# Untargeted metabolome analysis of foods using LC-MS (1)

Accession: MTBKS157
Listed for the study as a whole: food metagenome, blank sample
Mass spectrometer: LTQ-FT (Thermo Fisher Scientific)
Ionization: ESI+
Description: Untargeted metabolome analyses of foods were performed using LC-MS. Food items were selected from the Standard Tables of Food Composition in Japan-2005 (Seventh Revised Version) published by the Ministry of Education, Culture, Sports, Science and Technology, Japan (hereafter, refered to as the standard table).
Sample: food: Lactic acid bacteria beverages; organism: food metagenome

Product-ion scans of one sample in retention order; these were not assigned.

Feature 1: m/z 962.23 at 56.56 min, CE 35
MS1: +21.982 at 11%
305.9092 (214) 378.4080 (413) 769.7822 (562) 873.3101 (999)

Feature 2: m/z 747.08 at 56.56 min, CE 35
317.1000 (175) 449.5305 (178) 502.2933 (211) 528.0007 (248) 550.9462 (313) 584.3798 (175) 701.0759 (999) 728.6111 (212) 737.4437 (512)

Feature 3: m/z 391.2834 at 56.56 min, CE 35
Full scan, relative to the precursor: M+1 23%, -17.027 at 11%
140.9681 (106) 148.8832 (999) 149.9847 (592) 151.0349 (141) 155.1054 (183) 166.9734 (914) 169.1318 (135) 193.1007 (90) 210.0427 (164) 210.7673 (219) 233.2511 (109) 237.0564 (287) 255.1623 (324) 257.0457 (114) 263.0685 (85) 271.0070 (74) 277.1364 (68) 279.0222 (540) 279.9573 (592) 283.1198 (161) 293.0129 (177) 307.2836 (120) 325.2393 (456) 332.0729 (173) 361.2738 (141) 364.2996 (275) 374.2106 (766) 375.0876 (291)

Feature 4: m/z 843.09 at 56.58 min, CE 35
549.8997 (174) 679.7666 (708) 765.5561 (722) 783.9406 (498) 834.0782 (999)

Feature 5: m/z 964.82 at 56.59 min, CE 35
514.1841 (144) 754.2846 (365) 763.3015 (596) 839.2195 (267) 854.0218 (999) 862.4268 (268) 863.7496 (179) 925.9924 (392) 937.4210 (444) 938.0659 (967) 945.8933 (507) 946.9003 (335) 947.8022 (511)

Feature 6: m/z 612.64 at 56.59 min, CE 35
292.1177 (145) 397.1025 (380) 401.2362 (395) 408.7546 (79) 424.7064 (78) 433.1702 (179) 491.9297 (312) 493.1691 (325) 533.2337 (407) 566.2357 (260) 567.4321 (145) 570.7330 (208) 585.7452 (138) 594.0200 (999) 594.8438 (411) 595.6403 (230)

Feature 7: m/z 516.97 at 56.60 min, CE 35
278.7733 (127) 320.3672 (353) 328.9516 (412) 351.8943 (296) 379.4000 (455) 408.4186 (478) 422.8444 (526) 457.1682 (377) 464.7307 (999) 475.3293 (548) 498.9847 (199) 499.6946 (112)

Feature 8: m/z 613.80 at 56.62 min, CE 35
216.1183 (50) 218.9169 (319) 321.1784 (175) 355.6529 (44) 371.3592 (228) 416.1007 (153) 425.1758 (193) 433.1046 (89) 443.2424 (309) 452.1498 (167) 486.5768 (207) 514.8036 (88) 522.1500 (86) 524.1981 (215) 525.5518 (77) 565.0655 (73) 567.0439 (102) 570.4064 (86) 576.9767 (171) 588.9483 (117) 595.1190 (999) 596.2434 (765)

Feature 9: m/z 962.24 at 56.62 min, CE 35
351.0659 (767) 798.1582 (978) 899.0578 (631) 908.4216 (843) 944.6719 (999) 955.8201 (516)

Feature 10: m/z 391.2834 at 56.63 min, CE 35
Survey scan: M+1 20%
135.0995 (96) 148.8471 (999) 150.0485 (172) 167.0690 (288) 167.9370 (105) 171.0495 (89) 182.9136 (140) 193.1194 (88) 207.0803 (85) 225.0458 (199) 240.9063 (143) 253.1270 (160) 260.9370 (200) 263.1917 (98) 278.8904 (160) 280.0606 (143) 295.2992 (117) 308.8422 (108) 325.2564 (445) 328.9716 (93) 343.2061 (390) 347.1971 (118) 350.9623 (139) 356.7494 (541) 357.3560 (229) 374.3756 (864) 375.1192 (124) 382.7294 (213)

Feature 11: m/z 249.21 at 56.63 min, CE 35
100.9509 (28) 116.9974 (84) 125.0776 (20) 133.1210 (40) 134.9948 (15) 141.0547 (10) 149.0379 (40) 172.9312 (999) 175.0452 (62) 177.0455 (22) 178.8958 (10) 189.0386 (53) 190.0018 (12) 191.0564 (35) 193.2036 (24) 207.9831 (18) 213.1468 (23) 221.1589 (27) 228.2430 (20) 231.0189 (319)

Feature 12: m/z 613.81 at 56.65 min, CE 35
254.9789 (310) 272.1821 (151) 331.0781 (242) 337.4042 (133) 396.1441 (175) 401.3253 (99) 426.3866 (126) 433.0878 (251) 440.3348 (339) 441.4141 (93) 455.3409 (275) 472.8084 (315) 499.0040 (120) 500.0151 (292) 509.2130 (173) 526.3665 (332) 534.7953 (366) 554.3141 (205) 567.2213 (79) 575.0696 (154) 596.1580 (999) 604.8025 (164)

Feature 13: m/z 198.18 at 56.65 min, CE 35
71.0746 (97) 83.0036 (223) 92.8880 (290) 95.0293 (197) 96.8656 (486) 108.1163 (141) 109.9772 (116) 113.9971 (201) 121.0513 (366) 124.1048 (234) 155.8944 (327) 169.9743 (310) 179.9196 (999) 181.0746 (148)

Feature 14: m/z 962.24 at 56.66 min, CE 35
513.7253 (195) 650.0521 (519) 737.1247 (558) 793.2681 (522) 809.7085 (274) 811.5729 (999) 872.1412 (515) 920.9078 (237) 953.5012 (688)

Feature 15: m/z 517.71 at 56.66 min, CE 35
180.0936 (636) 297.2183 (289) 327.1337 (256) 329.2119 (172) 408.4877 (180) 413.3610 (95) 424.2358 (858) 443.1639 (428) 470.1373 (324) 481.0656 (314) 482.1050 (221) 494.0898 (299) 499.4214 (835) 508.7990 (999)

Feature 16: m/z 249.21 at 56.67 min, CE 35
114.8645 (180) 145.8367 (49) 162.9637 (26) 172.9841 (999) 175.0069 (41) 191.0376 (26) 203.2196 (122) 207.2254 (29) 209.9578 (67) 220.8236 (63) 230.9465 (230)

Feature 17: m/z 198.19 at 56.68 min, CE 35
66.9846 (237) 69.0428 (73) 80.8703 (173) 82.9064 (555) 85.0549 (482) 92.9909 (999) 94.9995 (275) 106.8993 (277) 121.0491 (246) 139.9815 (397) 141.9097 (186) 152.0223 (104) 162.9712 (213) 179.9990 (421) 181.0806 (117)

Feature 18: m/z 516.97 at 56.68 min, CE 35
167.1652 (186) 266.3342 (173) 271.2518 (408) 349.0983 (331) 390.2773 (206) 419.2570 (98) 427.4249 (345) 452.8605 (409) 457.3959 (123) 478.8614 (184) 496.8721 (340) 498.9136 (999)

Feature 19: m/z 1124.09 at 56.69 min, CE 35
361.2480 (999)

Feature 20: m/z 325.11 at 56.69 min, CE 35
212.1558 (34) 268.2205 (999) 269.2696 (260) 288.1053 (12) 288.8177 (77) 307.1662 (72)

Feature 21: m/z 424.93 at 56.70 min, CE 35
211.1952 (44) 217.1982 (190) 257.9587 (60) 268.8497 (85) 271.2733 (144) 274.6983 (89) 283.9920 (91) 293.3453 (82) 295.7786 (99) 301.0210 (85) 312.8638 (70) 328.0191 (51) 331.3963 (99) 337.8729 (85) 339.3474 (70) 351.3605 (51) 353.1365 (44) 357.1147 (193) 364.7124 (124) 365.3725 (198) 375.2695 (96) 379.1498 (66) 380.1933 (60) 389.0401 (107) 396.3263 (65) 406.1506 (478) 407.2029 (999) 410.8035 (164)

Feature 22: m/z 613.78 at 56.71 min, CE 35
176.0376 (221) 223.8449 (199) 413.4078 (234) 421.1503 (115) 422.2706 (348) 438.6981 (253) 482.3767 (351) 487.4067 (127) 499.2925 (292) 506.1112 (241) 508.3917 (597) 510.3367 (364) 519.1981 (300) 553.7185 (150) 555.4071 (497) 564.4788 (429) 566.5814 (354) 569.8844 (999) 572.1121 (151) 577.2950 (221) 579.4836 (328) 595.3181 (942) 596.3193 (233) 597.4468 (855)

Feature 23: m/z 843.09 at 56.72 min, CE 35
568.9535 (446) 614.6109 (724) 642.3664 (745) 743.1440 (434) 748.0852 (407) 794.3733 (816) 795.7317 (368) 822.2383 (373) 824.6240 (999)

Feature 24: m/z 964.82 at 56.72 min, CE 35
623.1679 (532) 658.7617 (886) 673.5263 (749) 731.4814 (708) 860.6363 (999) 910.5765 (778) 915.1945 (546) 928.4045 (616) 931.9540 (583)

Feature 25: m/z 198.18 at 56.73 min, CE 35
68.9469 (612) 70.9734 (261) 81.0199 (250) 82.9987 (515) 84.9626 (156) 86.0556 (233) 96.0039 (396) 96.9426 (619) 99.8837 (112) 107.0700 (894) 108.9307 (197) 111.0057 (476) 120.9791 (147) 125.0499 (394) 127.8527 (302) 128.9630 (225) 137.0637 (351) 157.1078 (144) 162.9535 (525) 180.1174 (999)

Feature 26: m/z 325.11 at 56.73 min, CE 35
212.1319 (23) 258.8290 (13) 268.2032 (999) 269.2631 (281) 289.2212 (25) 307.1127 (86)

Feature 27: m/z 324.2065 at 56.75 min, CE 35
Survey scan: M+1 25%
212.1104 (20) 268.1721 (999)

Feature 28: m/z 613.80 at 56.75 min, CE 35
267.2716 (54) 272.8704 (124) 309.1472 (154) 314.3050 (38) 320.7651 (48) 339.3807 (527) 415.3542 (37) 418.2935 (223) 419.1856 (158) 455.6972 (48) 493.4028 (169) 504.7100 (80) 505.3167 (113) 509.8190 (86) 541.5410 (70) 554.0491 (114) 557.4283 (108) 566.8832 (85) 572.9478 (114) 573.6132 (158) 585.1983 (48) 586.1931 (108) 595.0129 (999) 596.8674 (103)

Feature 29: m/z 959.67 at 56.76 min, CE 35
597.6105 (500) 871.8466 (999) 910.5406 (398)

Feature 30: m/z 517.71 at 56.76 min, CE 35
280.7930 (464) 362.9696 (531) 473.4315 (488) 481.2897 (999) 499.2943 (414)
